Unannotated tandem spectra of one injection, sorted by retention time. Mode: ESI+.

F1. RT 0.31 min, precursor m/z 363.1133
MZ: [85.0286, 127.0379, 128.0411, 143.0188, 145.0487, 161.0259, 173.0287, 183.0499, 185.0408, 191.0409, 203.0512, 233.0499, 245.0503, 263.0616]
rel: [7, 22, 5, 5, 14, 8, 17, 7, 28, 6, 100, 6, 6, 9]

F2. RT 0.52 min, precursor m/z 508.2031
MZ: [120.0795, 121.0832, 131.0465, 138.0528, 149.0591, 166.0854, 167.0895, 168.0677, 169.0468, 345.1252, 371.2099]
rel: [96, 10, 5, 18, 5, 100, 14, 6, 5, 5, 4]

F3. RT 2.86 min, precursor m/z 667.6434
MZ: [126.0529, 138.0541, 144.0646, 168.0658, 186.0757, 204.0859, 540.0039, 622.0291, 623.0333]
rel: [8, 16, 7, 11, 10, 17, 6, 100, 18]

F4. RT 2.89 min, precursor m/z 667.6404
MZ: [126.0556, 138.0546, 186.0781, 204.0822, 622.0289, 623.0347]
rel: [4, 14, 4, 5, 100, 17]

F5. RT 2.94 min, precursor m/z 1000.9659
MZ: [126.0537, 138.0532, 139.0577, 144.0639, 168.0644, 186.0763, 187.0786, 204.0856, 205.0881, 222.0958, 788.3763, 982.4492, 991.4460, 991.9567]
rel: [16, 30, 4, 7, 25, 33, 4, 100, 6, 13, 4, 4, 3, 7]

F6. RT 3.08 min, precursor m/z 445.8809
MZ: [136.0754, 217.0787, 287.0545, 288.0587, 379.2160]
rel: [13, 4, 100, 11, 3]

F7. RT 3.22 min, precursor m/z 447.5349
MZ: [110.0715, 136.0754, 137.0768, 150.0608, 217.0813, 287.0514, 314.1432, 317.0650, 318.0675, 358.1682]
rel: [9, 13, 4, 4, 10, 10, 5, 100, 18, 6]

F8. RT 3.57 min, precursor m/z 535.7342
MZ: [120.0798, 141.0668, 315.0484, 316.0551, 331.0805, 332.0846, 333.0923, 371.0704, 533.1253]
rel: [11, 5, 6, 6, 100, 18, 5, 11, 20]

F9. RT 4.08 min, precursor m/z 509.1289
MZ: [127.0347, 287.0560, 291.0877, 303.0506, 304.0533, 332.0543, 347.0760, 348.0793]
rel: [4, 6, 4, 43, 8, 4, 100, 22]

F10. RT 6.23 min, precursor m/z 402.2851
MZ: [172.1322, 230.1391, 286.2015, 287.2032, 402.2853]
rel: [9, 19, 100, 16, 8]

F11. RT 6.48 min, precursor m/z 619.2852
MZ: [283.0205, 331.9534, 337.2751, 351.9604, 393.9716, 413.9753, 415.9720, 455.9875, 457.9831, 475.9940, 477.9895, 540.0067, 541.0031, 558.0170]
rel: [15, 10, 7, 8, 13, 12, 15, 17, 6, 18, 36, 100, 6, 37]

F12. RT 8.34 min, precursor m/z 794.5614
MZ: [146.9832, 184.0727, 267.2695, 341.3058, 387.2931, 502.3355, 597.4950, 623.4743, 651.5364, 653.5515, 654.5533, 655.5458, 781.5446, 791.5397]
rel: [7, 48, 4, 6, 4, 4, 4, 4, 5, 100, 52, 6, 5, 4]

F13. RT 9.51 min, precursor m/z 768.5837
MZ: [184.0730, 185.0765, 341.3069, 627.5346, 628.5397, 629.5511, 630.5555, 768.5878]
rel: [100, 5, 3, 6, 3, 30, 10, 5]

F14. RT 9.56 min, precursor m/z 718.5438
MZ: [95.0847, 184.0732, 185.0783, 239.2362, 265.2522, 339.2881, 575.5001, 576.5117, 577.5189, 578.5250, 579.5253]
rel: [5, 100, 4, 5, 5, 6, 16, 7, 87, 35, 6]

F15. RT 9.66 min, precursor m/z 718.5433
MZ: [97.1000, 123.1196, 184.0726, 185.0773, 239.2394, 308.2906, 313.2757, 575.5028, 576.5076, 577.5206, 578.5234, 579.5247]
rel: [5, 5, 94, 4, 7, 7, 5, 23, 10, 100, 49, 10]

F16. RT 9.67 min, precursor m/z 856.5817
MZ: [146.9816, 184.0735, 283.0174, 577.5145, 651.5353, 652.5483, 653.5344, 673.5164, 674.5166, 675.5221, 797.5109, 798.5148, 799.5197, 856.5849]
rel: [45, 49, 11, 7, 12, 7, 5, 80, 38, 12, 63, 36, 10, 100]

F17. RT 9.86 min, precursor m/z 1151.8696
MZ: [146.9801, 184.0730, 185.0767, 577.5161, 599.5031, 723.4944, 724.4987, 760.5852, 761.5914, 762.5872, 782.5688, 783.5734, 784.5745]
rel: [9, 100, 7, 3, 9, 16, 8, 53, 23, 6, 69, 32, 9]

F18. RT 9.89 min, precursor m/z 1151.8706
MZ: [146.9814, 184.0730, 185.0757, 599.4999, 723.4943, 724.4969, 760.5864, 761.5909, 762.5929, 782.5684, 783.5718, 784.5742]
rel: [7, 100, 7, 7, 16, 5, 49, 21, 4, 65, 28, 8]

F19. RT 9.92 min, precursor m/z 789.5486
MZ: [184.0729, 185.0768, 478.3283, 504.3452, 505.3481, 577.5212, 786.6004, 787.6028]
rel: [100, 7, 11, 17, 5, 4, 8, 4]

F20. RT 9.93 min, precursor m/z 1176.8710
MZ: [146.9808, 184.0732, 185.0756, 723.4940, 760.5839, 761.5909, 762.5967, 773.5113, 782.5670, 783.5699, 810.6033, 811.6066, 832.5826, 833.5861]
rel: [10, 100, 7, 11, 36, 16, 6, 5, 42, 21, 13, 10, 18, 12]

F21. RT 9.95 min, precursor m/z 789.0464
MZ: [184.0733, 185.0769, 478.3298, 504.3451, 505.3478, 577.5167, 785.5786, 786.6008]
rel: [100, 7, 9, 12, 3, 4, 4, 11]

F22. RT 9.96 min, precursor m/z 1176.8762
MZ: [146.9823, 184.0729, 185.0753, 599.5021, 723.4935, 760.5857, 761.5885, 773.5082, 782.5667, 783.5728, 810.6024, 811.6053, 832.5825, 833.5847]
rel: [5, 100, 8, 5, 11, 35, 16, 6, 46, 17, 16, 6, 24, 12]

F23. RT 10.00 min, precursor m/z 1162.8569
MZ: [146.9815, 184.0733, 504.3423, 577.5211, 599.5040, 600.5002, 723.4943, 724.4952, 760.5863, 761.5836, 782.5679, 783.5701, 784.5744]
rel: [10, 21, 3, 5, 13, 6, 24, 8, 10, 3, 100, 51, 9]

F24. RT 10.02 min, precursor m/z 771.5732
MZ: [146.9803, 184.0727, 185.0752, 341.3055, 577.5191, 599.4967, 629.5496, 630.5530, 723.4963, 760.5850, 761.5874]
rel: [9, 100, 6, 7, 4, 5, 26, 10, 7, 8, 4]

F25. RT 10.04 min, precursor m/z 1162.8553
MZ: [146.9818, 184.0734, 504.3432, 577.5194, 599.5018, 600.5038, 723.4916, 724.4959, 760.5792, 761.5869, 782.5676, 783.5705, 784.5773, 785.5828]
rel: [9, 19, 4, 6, 8, 3, 18, 11, 7, 4, 100, 39, 11, 3]

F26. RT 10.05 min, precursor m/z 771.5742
MZ: [146.9814, 184.0729, 185.0767, 341.3047, 577.5194, 599.4992, 627.5331, 629.5508, 630.5512, 723.4890, 724.5010, 760.5883, 761.5855]
rel: [9, 100, 7, 10, 4, 8, 3, 24, 10, 7, 4, 8, 3]

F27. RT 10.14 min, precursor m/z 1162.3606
MZ: [146.9816, 184.0733, 577.5205, 599.5001, 600.5071, 723.4900, 724.5029, 725.4935, 760.5853, 782.5683, 783.5725, 784.5709]
rel: [13, 15, 5, 10, 7, 24, 10, 4, 5, 100, 51, 14]

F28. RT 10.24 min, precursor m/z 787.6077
MZ: [146.9814, 184.0732, 185.0744, 478.3276, 504.3458, 578.5220, 579.5247, 600.5046, 601.5078, 724.4991, 725.4998, 783.5744, 784.5751, 787.6014]
rel: [16, 100, 6, 7, 11, 5, 5, 6, 7, 5, 8, 6, 15, 4]

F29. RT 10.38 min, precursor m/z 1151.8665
MZ: [146.9803, 184.0734, 185.0770, 599.5017, 723.4948, 724.4994, 760.5858, 761.5903, 762.5930, 782.5674, 783.5685, 784.5735]
rel: [9, 100, 6, 8, 14, 7, 47, 19, 5, 63, 28, 7]

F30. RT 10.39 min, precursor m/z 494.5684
MZ: [494.5646]
rel: [100]

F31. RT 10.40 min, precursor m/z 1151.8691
MZ: [146.9815, 184.0729, 185.0765, 577.5175, 599.5009, 600.5062, 723.4943, 724.4995, 760.5854, 761.5909, 762.5984, 782.5671, 783.5703, 784.5751]
rel: [9, 100, 5, 4, 9, 3, 14, 7, 45, 16, 5, 58, 26, 7]

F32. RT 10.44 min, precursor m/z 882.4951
MZ: [104.1067, 184.0752, 303.9870, 305.9796, 306.9810, 307.9798, 478.3244, 504.3437, 577.5222, 627.5303, 882.4933]
rel: [5, 9, 5, 100, 19, 6, 4, 5, 4, 5, 49]

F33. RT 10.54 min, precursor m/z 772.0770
MZ: [146.9818, 184.0732, 185.0773, 341.3040, 577.5215, 599.5071, 627.5350, 628.5428, 629.5478, 630.5550, 723.4954, 724.4922, 760.5849, 761.5874]
rel: [17, 100, 7, 10, 6, 11, 10, 7, 21, 11, 11, 7, 16, 6]

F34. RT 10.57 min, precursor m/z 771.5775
MZ: [146.9806, 184.0728, 185.0764, 341.3034, 577.5138, 599.5046, 600.5015, 627.5305, 628.5374, 629.5467, 630.5530, 723.4896, 724.4891, 760.5844]
rel: [10, 100, 6, 8, 4, 7, 4, 11, 5, 16, 7, 6, 3, 12]

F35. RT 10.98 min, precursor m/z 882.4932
MZ: [303.9847, 305.9801, 306.9799, 307.9770, 577.5240, 882.4930]
rel: [6, 100, 14, 3, 3, 41]

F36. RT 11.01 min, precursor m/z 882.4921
MZ: [104.1058, 303.9848, 305.9798, 306.9814, 504.3447, 577.5195, 880.4933, 882.4954]
rel: [5, 8, 100, 18, 6, 4, 4, 49]

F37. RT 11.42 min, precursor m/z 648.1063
MZ: [252.2664, 264.2685, 265.2725, 282.2783, 283.2845, 614.6267, 632.6391, 633.6442, 648.1033]
rel: [10, 100, 15, 16, 3, 4, 10, 4, 16]

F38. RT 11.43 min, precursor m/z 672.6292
MZ: [672.5306, 672.6278]
rel: [3, 100]

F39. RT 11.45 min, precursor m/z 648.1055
MZ: [252.2674, 264.2682, 265.2720, 282.2792, 283.2837, 632.6367, 648.0985]
rel: [10, 100, 13, 20, 3, 12, 16]

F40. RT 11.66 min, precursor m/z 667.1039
MZ: [365.1135, 452.2794, 481.3119, 505.3315, 667.1035]
rel: [6, 7, 6, 5, 100]

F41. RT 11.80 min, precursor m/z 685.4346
MZ: [685.2771, 685.4373]
rel: [1, 100]

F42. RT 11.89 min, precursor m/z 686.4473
MZ: [417.2447, 423.7639, 452.7872, 475.2929, 510.3266, 670.7748, 671.1222, 671.4340, 686.4523]
rel: [3, 3, 3, 3, 3, 4, 5, 3, 100]

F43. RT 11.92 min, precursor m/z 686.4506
MZ: [365.2169, 533.3256, 670.7703, 671.1116, 683.4444, 686.4505]
rel: [4, 5, 4, 3, 5, 100]

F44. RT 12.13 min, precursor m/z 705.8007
MZ: [394.2438, 475.2852, 563.5421, 591.3750, 690.1260, 690.4639, 690.7985, 705.7996]
rel: [4, 7, 4, 6, 10, 8, 7, 100]

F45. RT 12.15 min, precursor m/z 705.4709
MZ: [423.2672, 568.3661, 641.5137, 690.1336, 690.4562, 690.7905, 705.4628]
rel: [9, 4, 5, 5, 9, 6, 100]

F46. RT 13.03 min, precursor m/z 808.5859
MZ: [146.9814, 164.9938, 184.0720, 185.0755, 467.2544, 603.5397, 625.5160, 626.5227, 627.5316, 749.5141, 750.5131, 751.5125, 782.5784, 808.5880]
rel: [83, 6, 57, 5, 11, 22, 49, 20, 6, 53, 21, 8, 6, 100]

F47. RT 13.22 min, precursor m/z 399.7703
MZ: [86.0955, 115.9636, 116.9704, 117.9587, 124.9979, 163.0153, 184.0732, 313.2055, 321.2079, 331.2143, 339.2201, 340.2245, 357.2301, 358.2350]
rel: [12, 18, 8, 7, 13, 19, 11, 7, 15, 29, 100, 24, 45, 9]

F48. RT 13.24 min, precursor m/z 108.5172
MZ: [57.9364, 72.9375, 88.0058, 90.9444, 96.0071, 97.0081, 99.9482, 101.9484, 106.0132]
rel: [55, 35, 27, 22, 36, 67, 100, 62, 26]

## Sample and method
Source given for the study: food fermentation metagenome
Instrument: maXis
Study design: Global FoodOmics study of food samples including chocolate, tea, egg, dairy and others from a plate of fermented or ethanol-extracted foods. Runs are different food items analysed by LC-MS/MS, plus solvent blanks and standards. The design is a survey of food types rather than a treatment comparison.
Sample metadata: extract: ethanol; method: C18 RP-UHPLC, positive mode, maXis Impact
Project: GFOP - Food - Plate6 chocolate tea egg
MassIVE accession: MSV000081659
